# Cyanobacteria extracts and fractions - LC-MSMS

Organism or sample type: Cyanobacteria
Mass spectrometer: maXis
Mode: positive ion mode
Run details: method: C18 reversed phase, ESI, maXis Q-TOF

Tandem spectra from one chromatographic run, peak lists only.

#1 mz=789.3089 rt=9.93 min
strong [above 15% of base peak]: 142.913, 621.393, 622.394
weak [below 15%]: 619.368, 623.398, 624.401, 625.385, 626.409, 651.393, 653.337, 655.353, 656.359, 657.346, 687.295

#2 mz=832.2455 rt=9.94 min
strong [above 15% of base peak]: 221.067, 225.025, 239.078, 281.037, 299.049, 355.061, 356.062, 357.056, 359.020, 415.029, 429.081
weak [below 15%]: 167.033, 300.048, 621.394

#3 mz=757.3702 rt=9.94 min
strong [above 15% of base peak]: 621.392, 622.396
weak [below 15%]: 80.915, 125.909, 142.912, 623.394, 624.396, 625.389, 626.392, 651.315, 653.332, 654.336, 655.349, 689.319

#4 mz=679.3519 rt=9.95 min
strong [above 15% of base peak]: 142.914, 621.393, 622.398
weak [below 15%]: 80.913, 91.020, 499.427, 622.336, 623.396, 624.396, 625.388, 626.387, 677.364, 677.427, 679.346

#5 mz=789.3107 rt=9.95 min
strong [above 15% of base peak]: 142.912, 621.392, 622.394
weak [below 15%]: 80.915, 623.395, 624.393, 625.392, 651.402, 653.339, 654.349, 655.352, 657.356, 658.354, 687.294

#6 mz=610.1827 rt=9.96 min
strong [above 15% of base peak]: 149.019, 167.032, 221.065, 239.079, 266.984, 284.997, 299.049, 355.060, 356.062, 357.059, 415.030, 418.992
weak [below 15%]: 285.997, 300.049

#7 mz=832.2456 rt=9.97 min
strong [above 15% of base peak]: 221.066, 239.079, 299.050, 355.060, 356.062, 357.058, 359.020, 415.031
weak [below 15%]: 167.031, 225.028, 281.037, 300.048, 429.084, 503.103

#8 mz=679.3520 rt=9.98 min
strong [above 15% of base peak]: 142.912, 621.392, 622.396
weak [below 15%]: 144.911, 160.928, 161.105, 209.046, 245.071, 499.455, 501.429, 623.394, 624.399, 625.393, 679.345

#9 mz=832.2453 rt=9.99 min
strong [above 15% of base peak]: 221.067, 239.079, 281.038, 299.051, 300.049, 355.061, 356.062, 357.060, 359.020, 415.028
weak [below 15%]: 149.019, 225.026, 429.080, 621.391

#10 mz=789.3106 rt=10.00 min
strong [above 15% of base peak]: 142.912, 621.395, 622.395
weak [below 15%]: 198.952, 623.394, 624.390, 625.390, 651.406, 653.340, 655.356, 656.355, 657.351, 658.354, 687.297

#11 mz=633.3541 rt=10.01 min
strong [above 15% of base peak]: 142.912, 154.973, 168.989, 171.007, 179.015, 181.029, 183.007, 193.012, 205.006, 205.031, 219.046, 229.029, 233.067, 357.054

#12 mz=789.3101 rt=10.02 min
strong [above 15% of base peak]: 142.913, 621.392, 622.397
weak [below 15%]: 619.374, 623.392, 624.401, 625.389, 651.418, 653.333, 654.351, 655.353, 656.349, 657.347, 687.303

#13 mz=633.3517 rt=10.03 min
strong [above 15% of base peak]: 142.915, 167.015, 168.992, 181.029, 183.009, 197.026, 205.033, 209.042, 217.036, 219.049, 221.063, 231.043, 235.084, 247.079

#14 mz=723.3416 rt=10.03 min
strong [above 15% of base peak]: 142.913, 619.378, 653.340, 654.342, 655.351, 656.357, 657.354, 687.300
weak [below 15%]: 80.913, 124.059, 226.850, 620.381, 685.436, 689.303

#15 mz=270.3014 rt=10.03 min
strong [above 15% of base peak]: 186.202, 270.301
weak [below 15%]: 102.096, 213.102, 226.235, 230.096

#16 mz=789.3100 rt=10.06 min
strong [above 15% of base peak]: 621.393, 622.396
weak [below 15%]: 124.058, 142.912, 623.401, 624.407, 625.383, 651.406, 653.341, 654.340, 655.355, 656.347, 657.359, 687.306

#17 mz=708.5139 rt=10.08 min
strong [above 15% of base peak]: 495.262, 496.266, 551.328, 552.332, 607.392, 608.395, 663.453, 664.458
weak [below 15%]: 439.199, 609.397, 621.390, 622.397, 639.403, 665.464

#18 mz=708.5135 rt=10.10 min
strong [above 15% of base peak]: 495.264, 496.267, 551.327, 552.330, 607.390, 608.395, 663.454, 664.458
weak [below 15%]: 439.198, 553.332, 609.396, 621.393, 639.404, 665.458

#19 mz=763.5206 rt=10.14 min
strong [above 15% of base peak]: 101.040, 102.096, 625.388
weak [below 15%]: 102.043, 621.393, 622.399, 623.399, 624.400, 626.394, 627.393, 656.367, 685.441, 693.346, 694.323

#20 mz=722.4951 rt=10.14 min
strong [above 15% of base peak]: 685.437, 686.441
weak [below 15%]: 142.914, 439.197, 495.262, 496.268, 551.327, 552.331, 607.391, 608.398, 651.401, 655.349, 663.454, 664.456

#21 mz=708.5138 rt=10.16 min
strong [above 15% of base peak]: 439.200, 495.262, 496.265, 551.327, 552.331, 607.391, 608.394, 639.401, 663.455, 664.459
weak [below 15%]: 142.914, 609.397, 621.394, 622.399

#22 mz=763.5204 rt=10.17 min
strong [above 15% of base peak]: 101.040, 621.397, 622.401, 624.397, 625.387, 626.394
weak [below 15%]: 102.098, 142.912, 162.973, 355.061, 627.396, 656.356, 692.319, 693.321

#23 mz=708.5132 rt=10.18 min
strong [above 15% of base peak]: 142.912, 495.262, 496.265, 551.326, 552.332, 607.390, 608.393, 621.396, 622.391, 625.376, 639.403, 640.408, 663.456, 664.458

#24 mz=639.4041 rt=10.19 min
strong [above 15% of base peak]: 639.402
weak [below 15%]: 142.912, 144.906, 158.985, 209.065, 351.170, 501.439, 519.443, 557.390, 559.374, 559.448, 636.412, 637.146, 637.393

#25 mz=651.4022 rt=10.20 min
strong [above 15% of base peak]: 142.913, 523.445, 651.404
weak [below 15%]: 80.912, 125.908, 160.924, 524.453, 525.449, 571.454, 617.359, 619.379, 648.368, 648.437, 649.422

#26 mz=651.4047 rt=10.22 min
strong [above 15% of base peak]: 142.912, 523.448, 651.404
weak [below 15%]: 125.908, 160.924, 251.117, 524.452, 525.456, 571.399, 571.441, 617.363, 618.365, 619.378, 649.440

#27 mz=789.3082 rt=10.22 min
strong [above 15% of base peak]: 621.392, 622.396
weak [below 15%]: 142.913, 623.393, 624.401, 625.387, 626.385, 639.405, 651.401, 652.410, 653.339, 655.354, 656.360, 657.366

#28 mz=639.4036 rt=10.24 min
strong [above 15% of base peak]: 639.403
weak [below 15%]: 142.913, 168.992, 181.034, 221.050, 237.061, 281.092, 304.136, 487.306, 557.388, 559.514, 607.368, 636.412, 637.375

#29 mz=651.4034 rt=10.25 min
strong [above 15% of base peak]: 523.444, 651.405
weak [below 15%]: 80.912, 80.965, 125.907, 126.911, 142.912, 160.926, 524.451, 525.450, 617.361, 618.368, 618.419, 649.419

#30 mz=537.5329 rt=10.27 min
strong [above 15% of base peak]: 281.281, 282.266, 283.269
weak [below 15%]: 284.273, 299.294, 300.295, 537.528
